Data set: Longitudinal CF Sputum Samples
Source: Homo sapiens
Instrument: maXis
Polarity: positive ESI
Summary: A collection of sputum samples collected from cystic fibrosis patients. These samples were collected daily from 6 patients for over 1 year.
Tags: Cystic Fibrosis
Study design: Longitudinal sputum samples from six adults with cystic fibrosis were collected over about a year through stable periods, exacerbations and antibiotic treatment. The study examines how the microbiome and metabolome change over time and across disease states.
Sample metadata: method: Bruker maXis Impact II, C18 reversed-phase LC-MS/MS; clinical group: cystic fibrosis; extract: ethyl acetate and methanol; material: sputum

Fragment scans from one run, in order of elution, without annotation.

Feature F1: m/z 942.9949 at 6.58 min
- VS over 50%: 366.1404
- S 20 to 50%: 657.2303 292.1023 204.0846
- M 5 to 20%: 676.8991 658.2371 569.2209 520.5063 363.1913 274.0880

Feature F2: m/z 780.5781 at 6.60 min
- VS over 50%: 184.0724
- M 5 to 20%: 420.3274 392.2881 390.3051 389.3101 387.2873 264.2696
- W up to 5%: 639.5707 599.4995 361.2672

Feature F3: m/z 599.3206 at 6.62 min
- VS over 50%: 339.2882
- M 5 to 20%: 369.2123 340.2893 263.2396 213.0799 173.0204 157.0963 155.0132 98.9859 93.0740

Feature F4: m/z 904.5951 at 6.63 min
- VS over 50%: 628.5372 627.5310
- S 20 to 50%: 629.5408 341.3028 184.0709
- M 5 to 20%: 649.5063 630.5518 342.3080 313.2745 185.1356

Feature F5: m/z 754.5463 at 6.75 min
- VS over 50%: 754.5414 184.0725
- S 20 to 50%: 382.2672 361.2719
- M 5 to 20%: 495.3508 467.3592 392.2919 389.2996 362.2775 260.1968

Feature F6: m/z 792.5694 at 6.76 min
- VS over 50%: 606.5508 605.5494 184.0725
- M 5 to 20%: 607.5575 339.2869 265.2476 185.0750
- W up to 5%: 788.6130 603.5346 352.2820

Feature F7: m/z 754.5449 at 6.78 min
- VS over 50%: 754.5415 184.0726
- S 20 to 50%: 361.2720
- M 5 to 20%: 611.5339 495.3521 392.2938 389.3033 382.2693 362.2735 268.2255

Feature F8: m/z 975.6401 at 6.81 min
- VS over 50%: 496.3374
- S 20 to 50%: 630.6153 497.3416
- M 5 to 20%: 954.7169 631.6188 612.6077 264.2668
- W up to 5%: 498.3447 184.0727

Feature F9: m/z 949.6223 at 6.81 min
- VS over 50%: 496.3330
- S 20 to 50%: 518.3126 497.3398
- M 5 to 20%: 806.4388 627.5430 605.5975 604.6054 519.3219 473.2349 184.0734

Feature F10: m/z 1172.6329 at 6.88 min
- VS over 50%: 358.1703
- M 5 to 20%: 1170.6024 1170.3417 821.6104 806.5737 788.6098 760.5808 544.3559 358.2648 186.0788

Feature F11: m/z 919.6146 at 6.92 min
- VS over 50%: 480.3065 440.3123
- S 20 to 50%: 482.3572 339.2879
- M 5 to 20%: 504.3412 483.3622 481.3044 463.2975 462.2929 422.2995

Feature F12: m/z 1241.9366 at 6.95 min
- VS over 50%: 1241.9320 761.5891 760.5839 482.3585
- S 20 to 50%: 1239.9301 762.5715 720.5973 522.3582 483.3577 184.0723

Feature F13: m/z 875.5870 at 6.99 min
- VS over 50%: 438.2981 184.0723
- S 20 to 50%: 439.2986
- M 5 to 20%: 601.5253 502.3118 420.2886 284.3005 266.2820 187.1459
- W up to 5%: 544.3371

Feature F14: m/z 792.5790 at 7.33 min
- VS over 50%: 605.5482 184.0724
- S 20 to 50%: 606.5516
- M 5 to 20%: 607.5562 352.2826 185.0756
- W up to 5%: 341.3062

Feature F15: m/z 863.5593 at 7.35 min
- VS over 50%: 605.5449 603.5311
- S 20 to 50%: 604.5372 601.5172 540.5308 521.5053 520.5040 264.2688 184.0727
- M 5 to 20%: 602.5210

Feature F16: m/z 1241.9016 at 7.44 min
- VS over 50%: 760.5813 758.5695
- S 20 to 50%: 761.5881 759.5720 184.0733
- M 5 to 20%: 762.5872 482.3224
- W up to 5%: 782.5601

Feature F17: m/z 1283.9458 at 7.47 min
- VS over 50%: 1283.9475 1281.9313 524.3677
- S 20 to 50%: 760.5804
- M 5 to 20%: 761.5853 759.5752 758.5680 546.3535 525.3743 184.0698

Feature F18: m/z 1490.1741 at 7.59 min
- VS over 50%: 761.5869 760.5802
- S 20 to 50%: 1490.1927 784.5863 766.5710 762.6013 758.5589 744.5861 735.5803 184.0706

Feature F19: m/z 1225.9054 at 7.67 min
- VS over 50%: 760.5824
- S 20 to 50%: 761.5868 759.5732 758.5662 184.0726
- M 5 to 20%: 762.5928 366.1328

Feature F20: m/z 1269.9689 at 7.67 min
- VS over 50%: 1269.9631 510.3896
- S 20 to 50%: 1267.9617 760.5823 511.3868 508.3795 184.0748
- M 5 to 20%: 808.5787 758.5708 466.3239

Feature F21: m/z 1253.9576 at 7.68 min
- VS over 50%: 787.6024 786.5966 466.3271
- S 20 to 50%: 788.6116 785.5908 784.5838 605.5466 184.0711
- M 5 to 20%: 1253.9758 789.6105

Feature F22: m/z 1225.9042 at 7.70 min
- VS over 50%: 760.5814
- S 20 to 50%: 761.5881 759.5782 758.5672 184.0722
- M 5 to 20%: 762.5891 366.1408

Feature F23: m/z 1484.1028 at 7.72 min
- VS over 50%: 760.5817
- S 20 to 50%: 761.5902 759.5669 758.5717 734.5735
- M 5 to 20%: 1481.1897 1480.1719 786.6011 744.5811 184.0703

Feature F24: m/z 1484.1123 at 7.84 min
- VS over 50%: 760.5814
- S 20 to 50%: 761.5861 758.5654 734.5656
- M 5 to 20%: 1480.1653 786.6071 784.5825 759.5701 735.5736 184.0727

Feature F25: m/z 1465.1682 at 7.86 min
- VS over 50%: 1465.1678 761.5892 760.5804 734.5712
- S 20 to 50%: 1463.1597 744.5867 735.5773 720.5778 718.5719 184.0715

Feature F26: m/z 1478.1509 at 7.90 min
- VS over 50%: 1478.1495 758.5677
- S 20 to 50%: 1476.1128 760.5765 734.5687
- M 5 to 20%: 761.5789 759.5695 752.5607 750.5344 735.5729

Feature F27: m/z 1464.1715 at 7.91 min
- VS over 50%: 761.5875 760.5867 734.5705
- S 20 to 50%: 1464.1927 1462.1523 762.6064 744.5945 736.5833 735.5689
- M 5 to 20%: 718.5665

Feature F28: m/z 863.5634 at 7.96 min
- VS over 50%: 605.5458 603.5300 184.0717
- S 20 to 50%: 604.5375 601.5143
- M 5 to 20%: 844.6041 606.5488 602.5151 267.2669 264.2699

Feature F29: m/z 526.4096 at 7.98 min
- VS over 50%: 312.2879
- S 20 to 50%: 255.2295
- M 5 to 20%: 341.3069 313.2927 256.2329 184.0713 123.1115 104.1075 95.1207 95.0874

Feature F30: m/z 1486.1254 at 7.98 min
- VS over 50%: 760.5809
- S 20 to 50%: 761.5856 758.5681 734.5696
- M 5 to 20%: 787.6025 784.5829 762.5933 759.5723 735.5751 184.0722

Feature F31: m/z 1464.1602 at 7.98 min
- VS over 50%: 761.5869 760.5858
- S 20 to 50%: 762.6076 744.5889 735.5633 734.5728 719.5812
- M 5 to 20%: 1462.1838 736.5771 718.5714

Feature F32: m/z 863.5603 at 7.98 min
- VS over 50%: 603.5333
- S 20 to 50%: 605.5458 604.5374 601.5184 520.5078 184.0726
- M 5 to 20%: 606.5501 602.5176 264.2655 135.1163

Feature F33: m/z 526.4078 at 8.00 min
- VS over 50%: 312.2881
- S 20 to 50%: 255.2304
- M 5 to 20%: 526.4131 338.2951 313.2867 256.2340 124.9987 123.1110 102.0903 87.0447

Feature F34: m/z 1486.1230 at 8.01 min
- VS over 50%: 760.5836
- S 20 to 50%: 761.5898 758.5643 734.5677
- M 5 to 20%: 786.5914 784.5853 762.5967 759.5663 735.5717 184.0708

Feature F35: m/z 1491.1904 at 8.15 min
- VS over 50%: 761.5884 760.5808 734.5742
- S 20 to 50%: 1491.1881 786.5889 770.6072 744.5905 736.5732 735.5675 184.0759

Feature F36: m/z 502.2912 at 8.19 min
- VS over 50%: 375.1737
- S 20 to 50%: 431.2346 263.0488
- M 5 to 20%: 376.1754 361.2760 319.1055 270.2261 171.1221 135.1181 98.0680

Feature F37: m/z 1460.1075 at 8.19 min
- VS over 50%: 760.5878 734.5687
- S 20 to 50%: 761.5949 758.5731 735.5734
- M 5 to 20%: 762.5873 759.5788 745.5834 736.5792 184.0704

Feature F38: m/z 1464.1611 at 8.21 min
- VS over 50%: 761.5885 760.5811 734.5660
- S 20 to 50%: 1464.1804 762.5873 744.5929 735.5751 718.5756 184.0759
- M 5 to 20%: 736.5737

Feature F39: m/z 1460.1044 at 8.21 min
- VS over 50%: 760.5818 734.5635
- S 20 to 50%: 761.5867 758.5637 735.5745 184.0715
- M 5 to 20%: 762.5955 759.5699 736.5706 705.6016

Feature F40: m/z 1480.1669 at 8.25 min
- VS over 50%: 1478.1602 760.5783 734.5634
- S 20 to 50%: 1480.1749 761.5804 759.5662 758.5720 735.5698 184.0723
- M 5 to 20%: 784.5911

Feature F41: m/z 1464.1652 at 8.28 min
- VS over 50%: 761.5895 760.5839 734.5671
- S 20 to 50%: 1464.1718 1462.1525 762.5872 735.5787 718.5771 184.0738
- M 5 to 20%: 719.5773

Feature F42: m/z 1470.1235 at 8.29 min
- VS over 50%: 1468.1654 770.6001 746.5993 744.5894 720.5865 719.5811 718.5797
- S 20 to 50%: 772.6205 747.5996 184.0732

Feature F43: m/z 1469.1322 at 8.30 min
- VS over 50%: 745.5919 744.5901 720.5906 718.5743
- S 20 to 50%: 1469.1307 772.6179 760.5847 747.6044 746.6030 719.5754

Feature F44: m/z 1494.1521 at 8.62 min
- VS over 50%: 1494.1462 772.6148 184.0730
- S 20 to 50%: 773.6321 770.5973 761.5975 760.5834 746.6053 745.5961 744.5917

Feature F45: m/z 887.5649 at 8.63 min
- VS over 50%: 627.5346
- S 20 to 50%: 628.5435 341.3044 184.0701
- M 5 to 20%: 629.5512 625.5225 342.3121 283.0160 203.1780 185.0769

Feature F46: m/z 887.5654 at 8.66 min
- VS over 50%: 628.5367 627.5315
- S 20 to 50%: 629.5464 341.3087 184.0706
- M 5 to 20%: 630.5652 625.5330 342.3070 283.0184 267.2671

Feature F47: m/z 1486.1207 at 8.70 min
- VS over 50%: 760.5829 734.5677
- S 20 to 50%: 786.5904 761.5856 758.5696 735.5743
- M 5 to 20%: 784.5794 762.5916 759.5673 184.0726

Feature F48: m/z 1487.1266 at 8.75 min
- VS over 50%: 761.5856 760.5808 734.5719
- S 20 to 50%: 762.5911 735.5686
- M 5 to 20%: 786.6035 784.5835 759.5793 758.5631 184.0708

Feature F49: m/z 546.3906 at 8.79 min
- VS over 50%: 392.3858 374.3786
- S 20 to 50%: 472.3586 375.3813 184.0680
- M 5 to 20%: 528.3738 393.3847 281.1797 173.0171 142.0213

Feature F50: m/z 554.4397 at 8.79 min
- VS over 50%: 340.3191
- S 20 to 50%: 341.3233 283.2605
- M 5 to 20%: 554.4349 366.3344 300.2842 164.0780 133.0507 123.1147 102.0952

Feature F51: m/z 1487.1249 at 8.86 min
- VS over 50%: 760.5854
- S 20 to 50%: 761.5909 735.5761 734.5696
- M 5 to 20%: 787.6038 786.5948 784.5864 762.6005 758.5687 184.0715

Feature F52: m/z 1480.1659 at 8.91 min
- VS over 50%: 760.5793 734.5647
- S 20 to 50%: 1480.1766 1478.1458 761.5918 735.5714 184.0735
- M 5 to 20%: 758.5675 752.5648 392.2766

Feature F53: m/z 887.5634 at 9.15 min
- VS over 50%: 627.5328 184.0728
- S 20 to 50%: 629.5438 628.5375 341.3063
- M 5 to 20%: 630.5649 625.5326 548.5358 283.0186 203.1754

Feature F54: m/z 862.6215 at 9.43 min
- VS over 50%: 184.0725
- M 5 to 20%: 862.6159 860.6165 605.5460 603.5315 540.5344 282.2792 264.2688 185.0746
- W up to 5%: 124.9997

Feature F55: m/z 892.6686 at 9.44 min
- VS over 50%: 184.0715
- S 20 to 50%: 548.5408
- M 5 to 20%: 890.6559 630.5489 629.5549 628.5297 530.5239 342.3057 341.3040 264.2679

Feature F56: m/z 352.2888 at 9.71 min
- VS over 50%: 264.2674 184.0726
- M 5 to 20%: 265.2706 256.2573 185.0743
- W up to 5%: 124.9994

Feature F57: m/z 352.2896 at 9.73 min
- VS over 50%: 264.2676 184.0728
- M 5 to 20%: 265.2719 256.2643 185.0783 124.9993
- W up to 5%: 266.2775 185.1845 86.0965

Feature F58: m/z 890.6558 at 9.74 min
- VS over 50%: 184.0717
- S 20 to 50%: 548.5409
- M 5 to 20%: 872.6667 772.6102 629.5481 628.5356 627.5340 549.5474 236.2319 185.0771

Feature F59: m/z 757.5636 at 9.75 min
- VS over 50%: 184.0728

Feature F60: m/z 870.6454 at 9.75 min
- VS over 50%: 184.0721
- M 5 to 20%: 813.5903
- W up to 5%: 811.5665 689.5748 185.0761

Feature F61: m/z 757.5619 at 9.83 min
- VS over 50%: 184.0727

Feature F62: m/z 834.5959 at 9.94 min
- VS over 50%: 184.0730
- S 20 to 50%: 492.4768
- M 5 to 20%: 834.5994 832.5848 493.4749 264.2674 185.0761

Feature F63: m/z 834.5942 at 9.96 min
- VS over 50%: 184.0727
- S 20 to 50%: 492.4770 264.2677
- M 5 to 20%: 834.6031 816.5815 493.4776 474.4631 265.2712 236.2349 185.0746

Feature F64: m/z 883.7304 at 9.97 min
- VS over 50%: 184.0724
- M 5 to 20%: 881.7108 880.7111 879.6945 185.0765

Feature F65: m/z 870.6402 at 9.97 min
- VS over 50%: 184.0721
- M 5 to 20%: 815.5839 813.5653 185.0773 146.9793
- W up to 5%: 816.6251 186.0799 122.1102

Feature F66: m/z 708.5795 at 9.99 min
- VS over 50%: 184.0724
- S 20 to 50%: 185.0761
- M 5 to 20%: 186.0769

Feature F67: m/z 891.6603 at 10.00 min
- VS over 50%: 184.0742
- S 20 to 50%: 548.5424
- M 5 to 20%: 872.6483 774.6723 628.5358 627.5295 549.7206 549.5441 530.5231 264.2715

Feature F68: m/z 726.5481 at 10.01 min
- VS over 50%: 666.4822 542.4901 339.2872 337.2729 184.0723
- S 20 to 50%: 667.4850 543.4888 363.2867 361.2752 185.0766

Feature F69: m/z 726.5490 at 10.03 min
- VS over 50%: 666.4820 542.4900 339.2881 337.2728 184.0726
- S 20 to 50%: 667.4856 543.4940 363.2880 361.2709 185.0750

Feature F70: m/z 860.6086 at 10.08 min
- VS over 50%: 184.0730
- M 5 to 20%: 857.7124 856.7075 519.4997 518.4923 262.2523 185.0752
- W up to 5%: 520.4978

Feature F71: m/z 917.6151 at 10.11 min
- VS over 50%: 527.2936 471.2365 415.1795 184.0724
- S 20 to 50%: 731.4072 693.3615 638.3043 581.2385 529.3128 472.2346

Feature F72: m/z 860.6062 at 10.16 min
- VS over 50%: 184.0729
- S 20 to 50%: 518.4930
- M 5 to 20%: 858.7239 857.7240 856.7122 842.6081 519.4915 264.2704 262.2514 185.0761

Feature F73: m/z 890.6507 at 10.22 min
- VS over 50%: 184.0721
- M 5 to 20%: 630.6006 628.5329 627.5342 548.5397 338.2987 264.2645 263.2952 185.1280 162.9566

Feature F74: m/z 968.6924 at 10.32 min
- VS over 50%: 630.6179 264.2665
- S 20 to 50%: 954.7244 631.6179
- M 5 to 20%: 768.5757 629.6031 628.6023 612.6085 610.5914 265.2685

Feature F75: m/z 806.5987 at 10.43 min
- VS over 50%: 184.0727
- S 20 to 50%: 146.9819
- M 5 to 20%: 751.5182 750.5088 749.5089 627.5276 625.5161 361.2719 185.0758
- W up to 5%: 603.5391

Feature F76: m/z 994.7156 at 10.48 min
- VS over 50%: 994.7122
- M 5 to 20%: 991.7086 794.5958 790.5749 743.5774 667.6311 300.2994 195.0981 184.0731 123.1235

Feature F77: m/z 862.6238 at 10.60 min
- VS over 50%: 184.0729
- M 5 to 20%: 860.5920 859.6089 801.5201 800.5292 799.5176 676.5464 282.2812 185.0788 146.9828

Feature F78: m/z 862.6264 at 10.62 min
- VS over 50%: 184.0720
- S 20 to 50%: 185.0781
- M 5 to 20%: 862.6176 858.5866 679.5815 676.5308 675.5315 653.5585 520.5093 518.5082

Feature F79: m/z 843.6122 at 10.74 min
- VS over 50%: 184.0718
- M 5 to 20%: 843.6061 787.5604 785.5457 784.5379 783.5349 637.5536 250.2575 185.0768
- W up to 5%: 786.6004

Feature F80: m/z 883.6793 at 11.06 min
- VS over 50%: 184.0727
- S 20 to 50%: 453.3343
- M 5 to 20%: 881.7214 880.7103 454.3354 187.0345 184.1049

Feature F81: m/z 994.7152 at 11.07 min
- VS over 50%: 994.7143
- M 5 to 20%: 992.7183 992.6632 810.5624 794.5905 790.5479 768.5847 712.2366 352.1583 181.0830

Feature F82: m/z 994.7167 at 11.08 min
- VS over 50%: 994.7145
- M 5 to 20%: 992.7191 810.5950 808.5726 794.6013 783.5769 656.6293 429.1042 372.1019 163.1049

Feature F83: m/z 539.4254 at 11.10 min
- VS over 50%: 380.3327 282.2778
- S 20 to 50%: 539.4193 172.0772
- M 5 to 20%: 390.4096 322.3472 283.2800 281.2906 206.0966 140.1113

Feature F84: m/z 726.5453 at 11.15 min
- VS over 50%: 542.4884 337.2722 184.0722
- S 20 to 50%: 667.4844 666.4828 543.4932 339.2904 146.9803
- M 5 to 20%: 185.0796 109.1021

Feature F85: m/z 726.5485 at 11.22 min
- VS over 50%: 666.4879 337.2729 184.0722
- S 20 to 50%: 667.4846 543.4929 542.4890 339.2894
- M 5 to 20%: 361.2746 186.0777 185.0804

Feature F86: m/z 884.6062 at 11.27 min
- VS over 50%: 184.0713
- M 5 to 20%: 882.7172 880.7110 825.5275 283.0173 185.0771
- W up to 5%: 627.5308 268.1584 231.1376

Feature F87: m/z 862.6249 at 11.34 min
- VS over 50%: 520.5056 264.2674 184.0721
- S 20 to 50%: 844.6113 521.5116 282.2776
- M 5 to 20%: 862.6342 503.5038 491.4982 265.2705

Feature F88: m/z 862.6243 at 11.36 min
- VS over 50%: 520.5059 264.2663
- S 20 to 50%: 521.5094 502.4996 184.0713
- M 5 to 20%: 845.6119 844.6121 503.4969 282.2741 265.2666

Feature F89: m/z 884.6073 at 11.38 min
- VS over 50%: 884.6046 184.0713
- M 5 to 20%: 882.7513 881.6970 880.7039 185.0736
- W up to 5%: 881.8359 283.0265 255.1125 115.0742

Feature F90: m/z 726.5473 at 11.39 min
- VS over 50%: 339.2890 337.2734 184.0737
- S 20 to 50%: 723.5605 722.5499 667.4822 666.4787 542.4910 363.2847 361.2718

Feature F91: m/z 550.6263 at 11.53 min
- VS over 50%: 550.6235
- M 5 to 20%: 368.1851 367.2155 363.2043 235.1356 179.1212 125.0727 123.1146 123.0474 113.0540

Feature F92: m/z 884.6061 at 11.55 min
- VS over 50%: 884.6082
- S 20 to 50%: 184.0721
- W up to 5%: 882.7197 881.7139 880.7170 283.0194 186.0787 185.0773

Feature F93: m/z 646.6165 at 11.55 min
- VS over 50%: 264.2682 262.2509
- S 20 to 50%: 282.2788 265.2728
- M 5 to 20%: 320.2201 313.1700 284.2977 280.2643 263.2492 211.0979

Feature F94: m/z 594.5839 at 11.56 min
- VS over 50%: 264.2680
- S 20 to 50%: 236.2362
- M 5 to 20%: 592.4657 576.5720 340.1636 282.2801 265.2791 262.2502 252.2710 123.0447

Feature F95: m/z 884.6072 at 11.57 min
- VS over 50%: 884.6058
- S 20 to 50%: 184.0729
- W up to 5%: 882.7233 881.7255 880.7078 185.0733

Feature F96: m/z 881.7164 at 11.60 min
- VS over 50%: 184.0731
- M 5 to 20%: 881.7188 879.6978 878.7017 185.0771

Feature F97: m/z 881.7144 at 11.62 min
- VS over 50%: 184.0725
- M 5 to 20%: 878.7039 185.0753
- W up to 5%: 881.7124 879.7031

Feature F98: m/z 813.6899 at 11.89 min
- VS over 50%: 184.0713
- S 20 to 50%: 810.5956
- M 5 to 20%: 752.5140 751.5087 628.5227 605.5493 605.4449 473.3718 264.2754 146.9821

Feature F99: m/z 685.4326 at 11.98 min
- VS over 50%: 685.4348
- M 5 to 20%: 552.3457 255.1146 239.2365 227.0595 221.1613 210.1575 206.1487 184.0683 123.0423

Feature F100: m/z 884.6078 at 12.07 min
- VS over 50%: 884.6071
- M 5 to 20%: 184.0723
- W up to 5%: 882.7233 880.7244 185.0804
